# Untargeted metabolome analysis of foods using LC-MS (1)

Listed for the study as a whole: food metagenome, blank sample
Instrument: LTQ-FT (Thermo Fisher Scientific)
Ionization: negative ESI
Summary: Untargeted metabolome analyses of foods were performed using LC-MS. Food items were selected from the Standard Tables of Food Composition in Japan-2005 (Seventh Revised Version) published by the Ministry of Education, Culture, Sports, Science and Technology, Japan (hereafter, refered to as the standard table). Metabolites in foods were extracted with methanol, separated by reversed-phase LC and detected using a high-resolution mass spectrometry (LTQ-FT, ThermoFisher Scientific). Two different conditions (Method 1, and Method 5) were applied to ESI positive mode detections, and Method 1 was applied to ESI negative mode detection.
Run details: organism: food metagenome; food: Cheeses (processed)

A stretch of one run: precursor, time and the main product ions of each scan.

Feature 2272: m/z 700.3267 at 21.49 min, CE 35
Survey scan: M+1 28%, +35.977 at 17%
- > 30 %: 682.406
- 5–30 %: 284.199 486.396 526.309 544.238 553.401 585.402 634.347 640.499 647.345 652.433 664.323 665.401 683.436

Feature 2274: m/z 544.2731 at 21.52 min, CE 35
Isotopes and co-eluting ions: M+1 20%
- > 30 %: 241.218 415.314 527.435
- 5–30 %: 284.250 353.256 370.210 397.273 398.278 499.433 502.363 526.561
- ≤ 5 %: 180.225 265.169 506.213

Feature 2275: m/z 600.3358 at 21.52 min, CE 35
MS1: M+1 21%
- > 30 %: 241.106 340.268 583.425
- 5–30 %: 197.105 243.198 259.146 321.060 339.340 453.539 486.146 556.323 582.473
- ≤ 5 %: 224.170 581.446

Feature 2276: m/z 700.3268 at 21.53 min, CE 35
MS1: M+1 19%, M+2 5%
- > 30 %: 652.423 682.379
- 5–30 %: 284.174 486.404 526.054 544.427 634.291 640.417 647.334 658.332 664.418 665.486 670.460 683.433

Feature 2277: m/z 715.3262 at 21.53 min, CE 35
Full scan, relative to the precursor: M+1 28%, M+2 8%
- > 30 %: 454.339 697.391
- 5–30 %: 339.303 582.504 679.350 698.447
- ≤ 5 %: 242.183 357.323 436.187 600.437 680.343

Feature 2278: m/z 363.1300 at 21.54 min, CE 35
- > 30 %: 319.225
- 5–30 %: 302.107
- ≤ 5 %: 148.025 345.175 346.144

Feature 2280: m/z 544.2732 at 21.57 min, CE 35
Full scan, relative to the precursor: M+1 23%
- > 30 %: 415.303 527.356
- 5–30 %: 241.183 284.241 370.319 397.245 398.372 499.372 502.456 526.594
- ≤ 5 %: 180.097 353.308 500.521 509.482

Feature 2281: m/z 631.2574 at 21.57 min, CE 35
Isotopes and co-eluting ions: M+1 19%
- > 30 %: 613.382
- 5–30 %: 467.310 595.298
- ≤ 5 %: 369.349

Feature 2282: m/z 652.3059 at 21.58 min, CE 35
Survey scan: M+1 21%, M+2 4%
- > 30 %: 634.395
- 5–30 %: 616.448
- ≤ 5 %: 297.169 506.362

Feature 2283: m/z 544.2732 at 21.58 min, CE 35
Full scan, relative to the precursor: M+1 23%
- > 30 %: 415.327 527.348 528.334
- 5–30 %: 241.162 242.196 284.226 370.296 397.299 398.343 416.275 501.382 502.367 526.576
- ≤ 5 %: 353.266

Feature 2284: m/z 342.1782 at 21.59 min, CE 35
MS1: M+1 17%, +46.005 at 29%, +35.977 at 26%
- > 30 %: 226.125 227.220
- 5–30 %: 130.987 252.056 273.089 282.233 324.024
- ≤ 5 %: 211.007 217.223 244.300 254.125 274.010 298.358 306.249

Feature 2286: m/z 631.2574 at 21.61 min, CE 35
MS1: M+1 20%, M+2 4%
- > 30 %: 613.302
- 5–30 %: 467.344 595.285
- ≤ 5 %: 369.337

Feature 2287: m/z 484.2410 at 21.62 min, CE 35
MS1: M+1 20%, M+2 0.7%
- > 30 %: 355.267
- 5–30 %: 227.081 294.281 337.242
- ≤ 5 %: 238.083 293.265 309.240 440.468 466.266

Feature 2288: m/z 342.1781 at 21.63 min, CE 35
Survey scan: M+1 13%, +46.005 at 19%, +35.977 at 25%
- > 30 %: 226.114 227.119
- 5–30 %: 130.927 191.086 230.062 269.998 298.171 323.107 324.142
- ≤ 5 %: 208.215 208.920 209.978 210.948 254.074

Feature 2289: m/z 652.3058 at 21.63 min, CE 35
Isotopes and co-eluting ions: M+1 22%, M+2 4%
- > 30 %: 634.421
- 5–30 %: 616.273
- ≤ 5 %: 506.312

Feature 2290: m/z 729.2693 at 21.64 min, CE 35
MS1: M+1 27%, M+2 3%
- > 30 %: 614.331 711.287
- 5–30 %: 441.229 485.226 613.500 667.365 685.301
- ≤ 5 %: 238.200 423.291 569.244 570.403 596.387 631.374

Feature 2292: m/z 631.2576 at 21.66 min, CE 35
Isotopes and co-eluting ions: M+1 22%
- > 30 %: 613.343
- 5–30 %: 467.306 595.263
- ≤ 5 %: 369.339

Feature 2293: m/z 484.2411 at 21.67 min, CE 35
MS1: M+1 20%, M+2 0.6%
- > 30 %: 355.261
- 5–30 %: 227.139 294.304 337.196
- ≤ 5 %: 238.187 293.302 309.333 440.334

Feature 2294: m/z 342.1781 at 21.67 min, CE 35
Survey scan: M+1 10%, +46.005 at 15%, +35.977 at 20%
- > 30 %: 226.161 227.181 323.138
- 5–30 %: 130.880 251.957 253.925 297.808 308.263 324.060 325.043
- ≤ 5 %: 113.969 166.035 223.916 244.113

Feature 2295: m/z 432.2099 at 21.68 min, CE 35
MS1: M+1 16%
- > 30 %: 178.781 240.725 342.272 352.405 371.877 386.245 388.264 396.266 401.672 414.203
- 5–30 %: 337.284 369.405 385.217 387.292

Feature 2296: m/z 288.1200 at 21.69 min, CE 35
- > 30 %: 244.191 251.848 270.237 271.077
- 5–30 %: 113.923 142.044 250.170

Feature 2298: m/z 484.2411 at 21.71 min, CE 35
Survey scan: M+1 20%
- > 30 %: 355.267
- 5–30 %: 227.209 293.197 337.289
- ≤ 5 %: 238.136 294.255 309.236

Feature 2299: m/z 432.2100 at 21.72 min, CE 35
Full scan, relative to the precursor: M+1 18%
- > 30 %: 331.410 342.046 360.932 370.137 386.243 387.422 388.211 414.170
- 5–30 %: 161.981 179.005 270.301 302.162 320.236 384.213

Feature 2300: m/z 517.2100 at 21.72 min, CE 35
- > 30 %: 499.298
- 5–30 %: 370.246 388.293
- ≤ 5 %: 241.230 257.141 481.304

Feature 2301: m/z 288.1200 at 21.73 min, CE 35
- > 30 %: 244.187 252.216 258.224
- 5–30 %: 96.010 103.942 215.855 220.161 242.023 270.048 271.313

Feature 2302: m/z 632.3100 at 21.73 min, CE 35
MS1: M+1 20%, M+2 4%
- > 30 %: 597.473 614.396
- 5–30 %: 596.467 613.551
- ≤ 5 %: 595.208

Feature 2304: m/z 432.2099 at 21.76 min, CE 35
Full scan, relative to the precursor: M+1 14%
- > 30 %: 342.101 386.215 394.707 396.412
- 5–30 %: 161.962 179.883 273.278 298.255 321.230 346.277 351.949 388.412 414.349 415.123

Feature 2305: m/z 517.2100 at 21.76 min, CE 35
- > 30 %: 499.373
- 5–30 %: 257.155 370.331 388.262
- ≤ 5 %: 241.154 481.350

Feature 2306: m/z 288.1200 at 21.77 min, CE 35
- > 30 %: 244.221 252.205 258.115 270.177
- 5–30 %: 94.930 142.098 191.103 198.178 220.033 232.871 242.162 245.176 260.947 271.087

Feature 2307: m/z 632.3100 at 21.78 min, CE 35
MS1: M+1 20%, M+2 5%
- > 30 %: 597.334 614.314
- 5–30 %: 596.310 613.327
- ≤ 5 %: 467.245 468.322 595.252
